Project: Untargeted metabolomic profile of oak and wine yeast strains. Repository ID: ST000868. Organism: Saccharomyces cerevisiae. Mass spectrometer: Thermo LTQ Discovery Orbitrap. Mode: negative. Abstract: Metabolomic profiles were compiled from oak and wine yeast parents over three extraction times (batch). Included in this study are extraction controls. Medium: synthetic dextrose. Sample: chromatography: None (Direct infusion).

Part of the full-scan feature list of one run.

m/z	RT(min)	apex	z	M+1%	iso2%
163.690	0.11	1.0e5	-	-	-
339.200	0.11	8.6e4	-	-	-
72.753	0.11	7.7e4	-	-	-
677.496	0.11	7.3e4	-	-	-
72.734	0.11	5.7e4	-	-	-
654.215	0.11	4.3e4	-	-	-
116.072	0.11	4.3e4	-	-	-
332.847	0.11	4.0e4	-	-	-
354.829	0.11	3.5e4	-	-	-
81.641	0.11	2.7e4	-	-	-
216.909	0.12	4.9e5	-	-	-
655.396	0.12	2.4e5	-	-	-
297.153	0.12	1.8e5	-	-	-
199.170	0.12	7.2e4	-	-	-
450.798	0.12	4.4e4	-	-	-
419.529	0.12	4.0e4	-	-	-
654.553	0.13	2.4e5	-	-	-
72.756	0.13	8.5e4	-	-	-
163.684	0.13	8.5e4	-	-	-
163.677	0.13	8.3e4	-	-	-
163.694	0.13	8.1e4	-	-	-
131.083	0.13	8.1e4	-	-	-
163.635	0.13	7.7e4	-	-	-
163.660	0.13	7.4e4	-	-	-
163.647	0.13	6.9e4	-	-	-
72.730	0.13	5.7e4	-	-	-
428.819	0.13	5.6e4	-	-	-
72.741	0.13	5.1e4	-	-	-
72.719	0.13	5.0e4	-	-	-
72.730	0.13	3.8e4	-	-	-
72.713	0.13	3.3e4	-	-	-
194.928	0.14	2.4e6	-	-	-
79.958	0.14	1.3e6	-	-	-
654.974	0.14	5.8e5	-	-	-
98.956	0.14	5.8e5	-	-	-
325.184	0.14	2.5e5	1	21	-
326.564	0.14	2.3e5	-	-	-
352.833	0.14	1.8e5	-	-	-
466.773	0.14	1.4e5	-	-	-
370.803	0.14	1.2e5	-	-	-
271.228	0.14	9.5e4	-	-	-
171.139	0.14	8.0e4	-	-	-
253.217	0.14	6.2e4	-	-	-
299.259	0.14	6.0e4	-	-	-
679.561	0.14	5.7e4	-	-	-
72.757	0.14	5.5e4	-	-	-
163.654	0.14	5.5e4	-	-	-
195.927	0.14	4.3e4	-	-	-
314.877	0.14	3.9e4	-	-	-
96.960	0.14	1.1e7	-	-	-
654.695	0.14	2.5e5	-	-	-
196.923	0.14	1.9e5	-	-	-
488.755	0.14	5.6e4	-	-	-
130.088	0.14	4.5e4	-	-	-
233.883	0.14	4.3e4	-	-	-
196.439	0.14	2.3e4	-	-	-
89.025	0.15	5.1e5	-	-	-
654.909	0.15	3.6e5	-	-	-
654.444	0.15	2.8e5	-	-	-
654.400	0.15	1.8e5	3	155	-
654.262	0.15	8.3e4	-	-	-
72.737	0.15	6.0e4	-	-	-
163.606	0.15	5.6e4	-	-	-
163.591	0.15	5.0e4	-	-	-
654.208	0.15	4.9e4	-	-	-
72.732	0.15	4.8e4	-	-	-
72.723	0.15	3.6e4	-	-	-
96.960	0.16	1.2e7	-	-	-
368.807	0.16	5.1e5	-	-	-
311.168	0.16	4.2e5	1	20	-
228.205	0.16	1.9e5	-	-	-
281.248	0.16	1.9e5	-	-	-
234.878	0.16	1.8e5	-	-	-
163.735	0.16	9.4e4	-	-	-
97.960	0.16	8.5e4	-	-	-
654.338	0.16	8.1e4	-	-	-
72.754	0.16	7.3e4	-	-	-
163.679	0.16	6.9e4	-	-	-
81.953	0.16	6.2e4	-	-	-
506.726	0.16	5.4e4	-	-	-
336.327	0.16	2.7e4	-	-	-
232.883	0.17	2.9e6	-	-	-
654.819	0.17	3.3e5	-	-	-
655.051	0.17	2.1e5	-	-	-
326.554	0.17	2.0e5	-	-	-
504.729	0.17	1.2e5	-	-	-
102.056	0.17	7.9e4	-	-	-
72.774	0.17	4.8e4	-	-	-
654.526	0.18	2.0e5	-	-	-
654.578	0.18	1.6e5	-	-	-
163.669	0.18	1.2e5	-	-	-
163.600	0.18	6.2e4	-	-	-
163.638	0.18	6.2e4	-	-	-
72.747	0.18	4.5e4	-	-	-
654.945	0.18	4.5e5	-	-	-
163.723	0.18	9.4e4	-	-	-
234.883	0.19	1.0e5	-	-	-
72.772	0.19	7.0e4	-	-	-
326.606	0.19	3.6e4	-	-	-
195.724	0.19	3.2e4	-	-	-
